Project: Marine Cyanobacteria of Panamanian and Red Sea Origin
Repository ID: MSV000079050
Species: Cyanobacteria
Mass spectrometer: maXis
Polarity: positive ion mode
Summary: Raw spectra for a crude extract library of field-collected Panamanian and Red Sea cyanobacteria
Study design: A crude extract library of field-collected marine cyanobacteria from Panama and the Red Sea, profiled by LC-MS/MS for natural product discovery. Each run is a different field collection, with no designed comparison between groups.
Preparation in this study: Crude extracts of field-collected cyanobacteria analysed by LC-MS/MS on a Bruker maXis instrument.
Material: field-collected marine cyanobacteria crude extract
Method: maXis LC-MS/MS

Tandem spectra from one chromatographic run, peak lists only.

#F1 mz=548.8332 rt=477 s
major, above 33% of base peak: m/z 548.839 134.094 185.127 507.242 139.095 542.872 546.402 481.323 405.314 222.188 465.307 515.381 482.322 543.378 466.313 479.237
moderate, 8-33%: m/z 283.700 523.275

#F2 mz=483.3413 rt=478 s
major, above 33% of base peak: m/z 480.330
moderate, 8-33%: m/z 481.330
minor, below 8%: m/z 479.329 451.279 436.261 230.093 331.873 438.054 329.196 421.253 270.165 437.293 359.227 407.225 465.385 335.246 481.252 466.388

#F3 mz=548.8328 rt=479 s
major, above 33% of base peak: m/z 548.838 134.096 465.812 227.176 507.242
moderate, 8-33%: m/z 185.133 546.404 481.318 482.319 542.874 338.240 547.326 465.312 239.177 139.099 543.374 291.219 437.272

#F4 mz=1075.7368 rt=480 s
major, above 33% of base peak: m/z 1072.735 1058.721 1073.740 395.265 1059.727 621.433 409.278 1071.714 777.535 267.170 1060.727 282.184
moderate, 8-33%: m/z 665.474 551.380 183.111 156.100 548.834 128.102

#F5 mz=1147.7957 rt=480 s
major, above 33% of base peak: m/z 412.280
moderate, 8-33%: m/z 749.515 1130.780 1131.786 585.370 186.111 584.870 606.420 413.281 719.509 225.160 622.399 720.508 561.852 1133.770 750.518 934.636 296.194

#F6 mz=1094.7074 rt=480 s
major, above 33% of base peak: m/z 1084.739 1094.720 553.859 548.840 409.281 561.846
moderate, 8-33%: m/z 562.340 554.353 1092.704 554.854 549.333 156.105 225.159 562.844 676.464 549.843 469.355 961.629

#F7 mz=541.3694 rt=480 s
major, above 33% of base peak: m/z 227.175 168.102 142.085 338.244 114.091 185.127 486.833 486.329 211.145
moderate, 8-33%: m/z 128.106 186.113 183.150 156.101 296.196 409.279 242.135 281.187 429.790

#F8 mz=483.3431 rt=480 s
major, above 33% of base peak: m/z 480.326 481.329
moderate, 8-33%: m/z 436.262 479.333
minor, below 8%: m/z 422.290 114.126 422.256 331.187 362.085 422.731 437.268 481.260 466.373 450.288 292.237 359.197 271.154 330.215

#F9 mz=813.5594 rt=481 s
major, above 33% of base peak: m/z 813.569
moderate, 8-33%: m/z 562.843
minor, below 8%: m/z 562.344 810.571 178.088 286.101 586.863 720.496 811.501

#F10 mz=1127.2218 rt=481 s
major, above 33% of base peak: m/z 412.280 606.421 749.517
moderate, 8-33%: m/z 584.866 413.284 585.366 750.517 719.506 933.637 607.425 186.111
minor, below 8%: m/z 561.846 525.365 720.509 585.868 751.526 1123.694 608.424

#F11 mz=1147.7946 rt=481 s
major, above 33% of base peak: m/z 412.280 606.420 413.281
moderate, 8-33%: m/z 719.504 1130.781 1131.774 749.523 607.428 933.644 414.294 1132.778 584.872 186.112 750.524 311.233 585.368 409.285 585.862

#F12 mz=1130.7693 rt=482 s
major, above 33% of base peak: m/z 412.282
moderate, 8-33%: m/z 749.517 606.425 413.284 186.113 584.868 719.508 750.522 1130.778 607.426 585.371 933.640 414.285
minor, below 8%: m/z 720.513 934.641 751.524 299.198 296.198
